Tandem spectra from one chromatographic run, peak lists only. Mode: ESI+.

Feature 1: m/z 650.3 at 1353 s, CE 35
- intense: 424.7; 464.7; 473.4; 474.2; 495.3; 559.7; 568.9; 598.3; 614.6; 623.4; 631.8
- moderate: 375.9; 488.6; 503.2

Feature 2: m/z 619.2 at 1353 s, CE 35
- intense: 341.2; 353.1; 355.2; 589.0
- moderate: 321.2; 371.0; 377.1; 417.0; 436.3; 535.0; 553.1; 571.1; 573.7; 601.2

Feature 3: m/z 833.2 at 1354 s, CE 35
- intense: 333.1; 495.0
- moderate: 318.2; 339.1; 375.1
- faint: 317.4; 491.1; 496.0; 554.4; 555.6; 623.0; 671.1; 712.2; 801.5

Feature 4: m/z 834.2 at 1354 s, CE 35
- intense: 333.1; 334.1; 695.6; 702.8; 728.9; 752.5; 802.8; 818.0
- moderate: 598.5; 658.2; 671.9; 680.3; 758.2; 816.5

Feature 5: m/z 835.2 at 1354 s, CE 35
- intense: 695.8; 795.0; 802.8
- moderate: 333.3; 334.2; 696.5; 724.8; 741.5; 752.7; 780.0; 803.7; 811.9; 817.0; 817.7

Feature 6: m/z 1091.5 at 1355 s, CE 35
- intense: 611.2; 767.5; 841.4; 1043.3
- moderate: 545.3; 625.4; 677.4; 749.2; 881.6; 915.3

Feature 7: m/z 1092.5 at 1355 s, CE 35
- intense: 588.3; 625.3; 716.8; 912.5; 936.6
- moderate: 626.2; 661.1; 724.1; 792.4; 800.2

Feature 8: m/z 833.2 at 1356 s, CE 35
- intense: 333.1
- moderate: 318.3; 339.2; 375.3; 495.0; 671.1
- faint: 297.0; 477.1; 551.0; 669.9; 702.6; 734.5; 791.2; 803.4

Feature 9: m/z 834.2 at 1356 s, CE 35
- intense: 333.2; 334.1; 339.1; 340.0; 463.3; 478.1; 496.1; 682.2; 793.8; 802.4
- moderate: 672.6; 752.3; 758.9; 781.1

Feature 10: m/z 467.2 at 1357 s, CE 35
- intense: 225.1; 305.2; 387.0
- moderate: 207.3; 287.2; 301.2; 326.5; 369.2; 370.9; 378.8; 381.2; 423.1; 425.1; 449.0

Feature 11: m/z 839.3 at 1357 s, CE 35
- intense: 659.2; 821.2
- moderate: 451.5; 623.4; 645.4; 670.3; 677.1; 686.9; 695.4; 789.4; 807.0
- faint: 559.3; 609.1; 626.4

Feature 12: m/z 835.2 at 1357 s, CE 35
- intense: 696.1; 802.9; 821.8
- moderate: 502.6; 562.2; 587.6; 670.5; 738.8; 743.9; 753.2; 764.8; 774.7; 794.8; 818.0

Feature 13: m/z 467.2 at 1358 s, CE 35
- intense: 207.2; 225.1; 305.2; 387.0; 449.2
- moderate: 243.4; 261.1; 298.0; 344.1; 393.1; 421.1; 423.1; 425.1; 439.1

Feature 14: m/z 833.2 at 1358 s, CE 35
- intense: 333.1; 495.0; 705.1; 780.0; 793.6; 817.7
- moderate: 282.0; 314.2; 339.0; 398.4; 579.2; 712.4; 745.8; 801.2

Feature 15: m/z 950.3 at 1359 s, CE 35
- intense: 890.0; 896.6; 912.4; 916.6; 921.3; 934.0
- moderate: 278.4; 311.4; 448.1; 516.9; 585.0; 637.3; 708.5; 932.0

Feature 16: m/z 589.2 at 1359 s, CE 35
- intense: 311.2; 323.2; 559.1
- moderate: 335.1; 401.1; 505.1; 523.1; 541.2
- faint: 291.1; 325.2; 341.2; 377.1; 419.2; 571.1

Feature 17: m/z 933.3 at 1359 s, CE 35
- intense: 619.0; 867.3; 871.7; 897.6
- moderate: 652.2; 667.1; 709.1; 759.8
- faint: 915.0

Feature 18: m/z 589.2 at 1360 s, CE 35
- intense: 311.2; 323.2; 559.0
- moderate: 335.2; 401.2; 505.2; 523.2; 541.2
- faint: 229.2; 291.2; 341.1; 347.2; 365.1; 419.2

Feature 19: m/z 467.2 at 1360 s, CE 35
- intense: 305.2
- moderate: 203.3; 207.3; 225.2; 387.0; 425.2; 449.0
- faint: 287.1; 345.4; 355.0; 381.1; 393.6; 409.4; 423.3

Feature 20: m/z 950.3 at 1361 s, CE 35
- intense: 841.7; 869.8; 890.3; 900.1; 909.7; 921.8
- moderate: 368.1; 717.1; 737.3; 891.7
- faint: 748.4

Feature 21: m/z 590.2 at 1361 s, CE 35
- intense: 312.2; 324.1; 559.1; 560.1
- moderate: 311.1; 323.1; 336.2; 402.2; 420.3; 506.1; 523.6; 524.2; 542.1; 571.9

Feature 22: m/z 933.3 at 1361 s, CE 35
- intense: 483.5; 691.6; 738.9; 757.2; 801.6; 868.9
- moderate: 424.2

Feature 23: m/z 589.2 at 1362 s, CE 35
- intense: 311.1; 323.2; 559.2
- moderate: 335.2; 377.2; 401.2; 505.1; 523.2; 541.1; 558.5
- faint: 291.1; 341.3; 347.0; 365.2

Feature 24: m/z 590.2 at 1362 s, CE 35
- intense: 324.2; 560.1
- moderate: 311.2; 312.2; 323.1; 420.2; 506.2; 524.2; 542.2; 559.4; 571.9
- faint: 292.2; 336.2; 348.2

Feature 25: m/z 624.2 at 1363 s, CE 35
- intense: 559.0; 588.3; 589.0
- moderate: 311.1; 323.2; 523.0; 541.0
- faint: 325.3; 335.2; 341.0; 377.2; 401.2; 419.2; 505.0

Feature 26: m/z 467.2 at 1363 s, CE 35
- intense: 305.1; 449.2
- moderate: 225.3; 243.1; 291.0; 332.9; 354.6; 386.9; 423.0
- faint: 207.2; 249.3; 259.9; 371.0; 425.4

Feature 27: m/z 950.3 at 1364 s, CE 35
- intense: 853.4; 863.9; 877.9; 884.9; 932.9; 938.4
- moderate: 936.3
- faint: 318.9; 677.5; 755.1; 774.1

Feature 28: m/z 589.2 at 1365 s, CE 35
- intense: 311.2; 323.1; 559.0
- moderate: 335.2; 347.2; 377.1; 401.1; 419.2; 505.1; 523.1; 541.2
- faint: 291.2; 365.1; 571.0

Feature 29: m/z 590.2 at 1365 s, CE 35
- intense: 524.1; 559.9
- moderate: 311.3; 312.1; 323.1; 324.2; 334.3; 336.2; 506.2; 542.1; 571.9
- faint: 292.1; 402.2; 420.4

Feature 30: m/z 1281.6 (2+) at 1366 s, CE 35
- intense: 1037.4; 1201.7
- moderate: 1182.4

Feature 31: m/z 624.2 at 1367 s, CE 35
- intense: 559.0; 588.9
- moderate: 311.1; 323.2; 523.2; 541.1; 588.1
- faint: 325.3; 335.3; 340.9; 376.9; 401.2; 505.1

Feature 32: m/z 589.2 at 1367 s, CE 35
- intense: 311.2; 323.1; 559.1
- moderate: 335.1; 401.2; 505.2; 523.2; 541.1
- faint: 291.2; 353.1; 365.0; 377.1; 417.1; 419.2

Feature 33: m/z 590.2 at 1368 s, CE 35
- intense: 324.1; 560.2
- moderate: 311.1; 312.2; 323.1; 336.2; 348.1; 402.2; 506.1; 524.1; 542.1; 559.3
- faint: 292.2; 347.3

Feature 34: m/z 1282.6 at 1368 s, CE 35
- intense: 871.3; 1232.2

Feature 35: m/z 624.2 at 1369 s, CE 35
- intense: 559.1; 588.9
- moderate: 311.2; 323.2; 523.0; 541.1
- faint: 279.1; 335.2; 340.8; 558.5; 587.7

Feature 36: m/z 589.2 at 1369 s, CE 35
- intense: 311.1; 323.2; 559.1
- moderate: 335.2; 401.2; 505.2; 523.1; 541.1
- faint: 291.1; 341.0; 347.1; 353.2; 377.1; 419.1

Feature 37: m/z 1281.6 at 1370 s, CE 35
- intense: 1243.2
- moderate: 1081.5; 1263.9

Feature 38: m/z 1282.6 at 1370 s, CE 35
- intense: 636.5; 1117.4; 1250.6
- moderate: 1069.4

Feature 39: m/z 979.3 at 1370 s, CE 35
- intense: 681.8; 730.8; 789.5; 829.1

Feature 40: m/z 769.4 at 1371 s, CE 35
- intense: 395.5; 413.9; 448.3; 483.2; 494.2; 589.1; 646.3; 657.8; 666.6; 725.1; 736.7; 751.2
- moderate: 545.8; 628.5

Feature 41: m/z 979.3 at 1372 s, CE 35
- intense: 347.2; 869.1; 913.6; 946.7
- moderate: 288.2; 389.3; 769.2; 797.4; 815.3; 961.2
- faint: 332.9

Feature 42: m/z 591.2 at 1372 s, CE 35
- intense: 181.0; 271.2; 289.2; 375.1; 393.1; 411.0; 561.0
- moderate: 205.3; 229.2; 247.1; 525.2; 555.1; 572.6; 573.3

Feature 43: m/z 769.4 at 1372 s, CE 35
- intense: 497.5; 505.2; 613.5; 630.2; 702.0; 726.2; 756.5
- moderate: 431.3; 477.2; 489.2; 647.8; 683.0; 696.7; 737.2

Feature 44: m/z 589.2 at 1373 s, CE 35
- intense: 311.1; 323.2; 523.0; 559.0
- moderate: 251.2; 335.2; 401.1; 505.0; 541.2
- faint: 229.1; 291.2; 365.0; 460.1; 571.2

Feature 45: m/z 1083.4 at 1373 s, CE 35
- intense: 1061.4; 1062.3; 1063.1
- moderate: 584.0; 695.6; 723.9; 835.1; 889.4; 921.5; 938.4; 982.7; 1012.9

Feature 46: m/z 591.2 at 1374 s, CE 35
- intense: 271.2; 289.2; 375.1; 393.2; 411.0; 501.2; 561.1; 573.1
- moderate: 191.0; 205.2; 385.3; 423.3; 430.9; 559.2

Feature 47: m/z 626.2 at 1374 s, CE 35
- intense: 219.2; 590.2; 591.0; 608.5
- moderate: 236.9; 271.1; 393.0; 410.8; 413.3; 414.4; 429.0; 560.9; 578.6; 607.9

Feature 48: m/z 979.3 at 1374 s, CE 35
- intense: 569.2; 654.0; 821.2; 938.0
- moderate: 808.9; 844.6

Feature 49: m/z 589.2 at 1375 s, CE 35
- intense: 311.2; 523.1; 559.0
- moderate: 214.9; 291.3; 323.3; 335.2; 359.3; 409.0; 505.2; 508.0; 541.1; 571.1; 574.0

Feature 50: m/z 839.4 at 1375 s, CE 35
- intense: 439.1; 478.5; 608.9; 625.9; 660.2; 708.7; 726.7; 733.1; 734.2; 800.0; 807.3; 821.8
- moderate: 349.1; 657.7

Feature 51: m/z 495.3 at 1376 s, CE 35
- intense: 371.3; 459.3
- moderate: 441.3; 458.7; 477.2
- faint: 303.2; 333.2; 373.3; 451.3; 458.0

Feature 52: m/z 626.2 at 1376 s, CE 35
- intense: 219.2; 590.8; 608.3
- moderate: 343.0; 396.2; 413.2; 414.1; 466.9; 487.8; 561.1; 590.0; 594.2; 609.0
- faint: 612.2

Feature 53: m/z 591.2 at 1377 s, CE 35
- intense: 289.2; 393.1; 410.8; 494.4; 573.5
- moderate: 227.2; 229.6; 307.2; 308.1; 375.3; 397.2; 444.1; 493.8; 574.1

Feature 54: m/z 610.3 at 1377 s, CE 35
- intense: 397.2; 398.2; 448.2; 449.2; 578.3
- moderate: 195.2; 236.2; 365.2; 366.3; 369.3; 436.2; 437.1
- faint: 196.2; 368.2

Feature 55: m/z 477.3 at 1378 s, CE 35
- intense: 301.2; 441.3; 459.2
- moderate: 303.2; 423.2
- faint: 299.3; 329.3; 353.3; 357.1; 371.2

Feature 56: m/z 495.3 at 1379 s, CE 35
- intense: 371.2; 459.2
- moderate: 303.1; 441.3; 477.2
- faint: 373.1

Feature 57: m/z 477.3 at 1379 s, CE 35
- intense: 301.3; 441.2; 459.1
- moderate: 299.0; 303.3; 423.3
- faint: 329.2; 353.2; 357.2; 371.2

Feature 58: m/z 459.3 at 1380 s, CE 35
- intense: 441.2
- moderate: 301.2; 329.3; 357.2
- faint: 311.2; 317.3; 339.3; 347.2; 371.2; 423.3

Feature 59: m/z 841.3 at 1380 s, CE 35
- intense: 647.1; 679.2; 809.2
- moderate: 464.1; 522.1; 643.2; 791.2
- faint: 490.3; 508.0; 611.2; 629.1; 652.2; 684.1; 773.2

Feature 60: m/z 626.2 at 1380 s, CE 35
- intense: 608.3
- moderate: 219.3; 396.3; 413.3; 414.3; 436.2; 467.0; 578.7; 590.3; 591.0; 609.2
- faint: 350.2; 449.4; 450.2

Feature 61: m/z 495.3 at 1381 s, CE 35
- intense: 371.2; 459.3
- moderate: 303.0; 441.2; 477.3
- faint: 347.2; 373.2; 476.6

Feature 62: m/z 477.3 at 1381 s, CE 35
- intense: 301.2; 441.2; 459.2
- moderate: 303.2; 423.2
- faint: 283.3; 299.1; 329.1; 353.3; 357.3; 371.3; 405.2; 460.2

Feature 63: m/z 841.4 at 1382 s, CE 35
- intense: 647.1; 679.1
- moderate: 522.1; 809.2
- faint: 401.2; 464.3; 508.0; 603.2; 611.2; 643.2; 652.4; 684.2; 773.2; 791.1

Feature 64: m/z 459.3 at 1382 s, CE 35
- intense: 441.2
- moderate: 301.2; 329.3; 347.2; 357.2; 371.2
- faint: 283.2; 311.3; 317.2; 339.3; 353.2; 375.3; 423.4

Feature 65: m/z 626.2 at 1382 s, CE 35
- intense: 414.3; 608.3
- moderate: 219.0; 413.2; 497.4; 553.8; 591.0; 594.2
- faint: 382.5; 416.6; 456.7; 523.2; 529.5; 543.4

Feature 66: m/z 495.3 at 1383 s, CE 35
- intense: 371.2; 459.2
- moderate: 333.1; 424.8; 441.2; 451.1; 477.2
- faint: 303.2; 315.2; 373.3; 375.3; 412.9; 413.7; 429.5

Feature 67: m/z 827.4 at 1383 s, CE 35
- intense: 688.6; 782.9; 809.4
- moderate: 565.0; 650.8; 674.2; 684.8; 705.5; 722.8; 752.6; 753.3; 786.3; 791.0; 795.0

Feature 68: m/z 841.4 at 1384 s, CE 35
- intense: 647.4; 679.2
- moderate: 522.2; 629.2; 646.8; 773.2; 809.0; 823.0
- faint: 464.3; 490.0; 583.4; 652.3; 684.1; 779.6

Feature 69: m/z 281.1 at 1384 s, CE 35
- intense: 249.0
- moderate: 165.1; 245.2; 253.2; 262.6; 263.3; 265.2
- faint: 129.3; 147.1; 194.1; 221.3; 237.0; 260.1; 272.0

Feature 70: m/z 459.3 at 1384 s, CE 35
- intense: 441.2
- moderate: 301.2; 329.3; 357.3; 423.3; 445.2
- faint: 264.9; 317.3; 339.3; 347.4; 349.1; 353.3; 371.3; 405.0

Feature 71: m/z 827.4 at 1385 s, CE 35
- intense: 683.1; 752.8; 783.3; 809.2
- moderate: 312.0; 494.6; 551.8; 592.6; 612.1; 662.8; 710.9; 739.4; 740.2; 775.1

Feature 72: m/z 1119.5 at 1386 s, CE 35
- intense: 833.0; 1051.2; 1087.4; 1101.3
- moderate: 957.1

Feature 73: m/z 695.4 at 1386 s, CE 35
- intense: 677.4
- moderate: 321.1; 415.5; 455.0; 501.1; 519.1; 522.1; 530.3; 538.2; 553.8; 601.2; 607.0; 618.7; 633.3

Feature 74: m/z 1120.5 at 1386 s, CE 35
- intense: 642.2; 756.2; 841.9; 940.3; 1102.2
- moderate: 455.5; 668.3; 754.0; 989.9
- faint: 872.0

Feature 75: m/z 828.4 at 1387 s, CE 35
- intense: 616.0; 666.4; 707.3; 767.6; 780.3; 810.2
- moderate: 369.2; 455.5; 472.3; 612.8; 621.3; 761.3; 779.3; 811.3

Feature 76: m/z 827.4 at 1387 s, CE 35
- intense: 552.6; 579.1; 741.5; 745.0; 752.9; 783.1; 809.1
- moderate: 246.3; 495.6; 507.2; 752.3; 765.3; 787.1; 818.5

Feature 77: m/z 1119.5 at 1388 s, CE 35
- intense: 1085.5; 1096.3
- moderate: 657.3; 775.5; 917.6; 1052.3
- faint: 795.3

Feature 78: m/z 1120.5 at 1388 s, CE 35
- intense: 944.1; 990.1; 1103.5
- moderate: 764.3; 1088.6; 1093.5; 1102.3

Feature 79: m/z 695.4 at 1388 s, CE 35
- intense: 614.2; 651.1; 677.3
- moderate: 263.2; 403.0; 437.2; 447.5; 455.1; 464.2; 484.3; 528.1; 605.3; 633.3; 681.8

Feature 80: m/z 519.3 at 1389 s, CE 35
- intense: 455.0; 501.1
- moderate: 409.1; 437.2; 465.2; 472.9; 483.0; 487.0; 504.6
- faint: 229.3; 321.3; 394.6; 420.8; 505.9

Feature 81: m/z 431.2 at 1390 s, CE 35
- intense: 216.2; 413.0
- moderate: 217.1; 233.1; 251.0; 269.0; 341.1; 358.5; 359.1; 376.8; 394.9
- faint: 268.3; 305.1; 377.6

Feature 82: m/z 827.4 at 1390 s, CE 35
- intense: 347.2; 583.9; 633.0; 741.2; 783.2; 809.4; 811.8
- moderate: 612.2; 694.8; 739.9; 765.2; 791.1; 795.0; 796.0

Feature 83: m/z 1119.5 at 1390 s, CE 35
- intense: 689.2; 763.5; 795.3; 1049.4; 1051.2

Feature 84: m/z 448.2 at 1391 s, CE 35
- intense: 233.1; 250.9; 269.0; 429.9; 430.7
- moderate: 268.1; 286.2; 412.5
- faint: 163.1; 173.2; 215.4; 411.4; 413.2; 428.7

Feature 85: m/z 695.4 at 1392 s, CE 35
- intense: 411.2; 429.3; 677.0
- moderate: 265.2; 285.0; 322.3; 344.1; 363.3; 447.4; 512.1; 620.3; 645.3; 658.6; 663.2

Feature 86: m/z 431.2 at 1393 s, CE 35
- intense: 413.0
- moderate: 216.2; 233.1; 251.1; 268.9; 341.1; 359.2; 377.0; 395.1
- faint: 173.2; 279.2; 317.0; 329.2; 335.0

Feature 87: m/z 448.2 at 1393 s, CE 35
- intense: 233.2; 251.1; 268.9; 286.2; 430.5
- moderate: 163.4; 173.2; 205.2; 215.2; 250.4; 285.0; 412.8; 429.8
- faint: 267.1

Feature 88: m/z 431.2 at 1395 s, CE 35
- intense: 413.1
- moderate: 233.2; 251.0; 269.0; 359.1; 377.1; 395.1; 412.4
- faint: 216.2; 263.1; 323.2; 335.2; 415.3; 422.0

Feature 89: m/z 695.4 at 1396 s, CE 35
- intense: 285.3; 411.2; 429.4; 677.1
- moderate: 321.9; 500.9; 538.2; 579.2; 659.2; 663.2; 678.5
- faint: 320.8; 454.9; 676.4

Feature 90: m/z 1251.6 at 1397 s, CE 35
- intense: 1218.7
- moderate: 652.1

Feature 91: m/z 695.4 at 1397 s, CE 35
- intense: 285.2; 411.2; 429.2; 677.2
- moderate: 320.8; 447.3; 480.2; 488.3; 501.2; 518.9; 644.9; 659.2; 663.2; 672.0

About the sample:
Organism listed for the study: Spinacia oleracea
Acquired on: LTQ-FT (Thermo Fisher Scientific)
Sample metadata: organism: Spinacia oleracea; cultivar: Kurohaminstarland; tissue: leaf
Dataset: Comparison of leaf metabolites among spinach varieties
